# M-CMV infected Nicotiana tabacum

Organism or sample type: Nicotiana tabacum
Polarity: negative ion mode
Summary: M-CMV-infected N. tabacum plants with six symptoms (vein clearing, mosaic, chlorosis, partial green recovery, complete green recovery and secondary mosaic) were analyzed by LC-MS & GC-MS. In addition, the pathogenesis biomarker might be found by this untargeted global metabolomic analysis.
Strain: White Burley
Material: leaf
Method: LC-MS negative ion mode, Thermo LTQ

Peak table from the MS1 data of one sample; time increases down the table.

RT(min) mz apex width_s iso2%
0.19 111.2 2.3e3 6 -
0.21 96.3 2.0e3 3 -
0.30 222.2 7.4e2 3 -
0.47 86.1 1.0e3 7 -
0.55 597.0 1.5e3 2 -
0.56 638.3 3.7e3 2 -
0.56 405.0 2.9e3 3 -
0.56 219.0 2.4e3 3 -
0.56 382.1 2.3e3 4 -
0.56 381.1 1.2e3 2 -
0.57 427.1 3.0e3 2 -
0.57 391.2 2.8e3 2 -
0.57 246.1 2.0e3 1 -
0.58 86.2 1.3e3 5 -
0.59 318.9 2.5e3 2 -
0.59 359.1 1.9e3 3 -
0.60 294.9 4.5e3 3 -
0.60 159.0 4.3e3 3 -
0.60 243.0 4.4e3 2 -
0.60 110.2 2.5e3 3 -
0.60 217.0 1.4e3 4 -
0.60 616.7 1.3e3 2 -
0.61 351.1 5.6e3 3 -
0.61 88.0 4.1e3 2 -
0.61 142.0 3.6e3 2 -
0.62 278.3 5.0e3 3 -
0.62 406.0 4.9e3 3 -
0.62 169.0 4.4e3 2 -
0.62 302.0 5.5e3 3 -
0.62 326.1 4.7e3 3 -
0.62 315.1 4.6e3 1 -
0.62 385.0 4.5e3 2 -
0.62 141.0 4.5e3 1 -
0.62 153.0 3.8e3 1 -
0.62 341.1 3.5e3 2 -
0.62 388.0 3.1e3 3 -
0.63 697.8 5.2e3 5 -
0.63 347.0 5.0e3 5 -
0.63 518.9 4.9e3 2 -
0.63 638.8 4.6e3 3 -
0.63 127.0 4.5e3 5 -
0.63 618.9 4.5e3 3 -
0.63 558.0 4.4e3 1 -
0.63 554.9 4.4e3 2 -
0.63 395.0 4.3e3 2 -
0.63 831.3 4.2e3 6 -
0.63 291.1 4.2e3 9 -
0.63 445.0 4.2e3 3 -
0.63 678.8 4.2e3 3 -
0.63 681.7 4.1e3 3 -
0.63 746.9 4.1e3 2 -
0.63 524.8 4.0e3 3 -
0.63 663.0 4.0e3 5 -
0.63 856.8 4.0e3 2 -
0.63 576.1 3.9e3 6 -
0.63 349.9 3.8e3 3 -
0.63 182.1 3.8e3 3 -
0.63 376.9 3.7e3 5 -
0.63 754.7 3.7e3 4 -
0.63 812.8 3.6e3 3 -
0.63 673.6 3.5e3 5 -
0.63 600.6 3.4e3 2 -
0.63 321.0 3.4e3 4 -
0.63 379.0 3.4e3 1 -
0.63 501.1 3.4e3 1 -
0.63 719.1 3.4e3 3 -
0.63 314.0 3.3e3 3 -
0.63 294.0 3.0e3 2 -
0.63 369.0 3.0e3 4 -
0.63 655.7 3.0e3 6 -
0.63 258.0 3.0e3 3 -
0.63 330.1 2.9e3 5 -
0.63 729.8 2.9e3 2 -
0.63 555.9 2.8e3 3 -
0.63 407.1 2.8e3 8 -
0.63 997.9 2.8e3 2 -
0.63 376.0 2.7e3 4 -
0.63 528.9 2.7e3 4 -
0.63 495.9 2.7e3 3 -
0.63 581.0 2.6e3 7 -
0.63 849.8 2.5e3 3 -
0.63 614.0 2.5e3 3 -
0.63 415.0 2.3e3 2 -
0.63 863.9 2.3e3 4 -
0.63 989.1 2.0e3 3 -
0.64 334.8 5.1e3 2 -
0.64 120.1 5.1e3 2 -
0.64 811.4 4.8e3 3 -
0.64 178.0 4.8e3 3 -
0.64 900.8 4.8e3 3 -
0.64 312.9 4.6e3 2 -
0.64 570.7 4.3e3 3 -
0.64 543.8 4.3e3 4 -
0.64 522.8 4.0e3 5 -
0.64 645.9 4.0e3 3 -
0.64 762.7 4.0e3 4 -
0.64 513.8 4.0e3 3 -
0.64 721.9 3.9e3 4 -
0.64 562.7 3.9e3 2 -
0.64 752.5 3.8e3 4 -
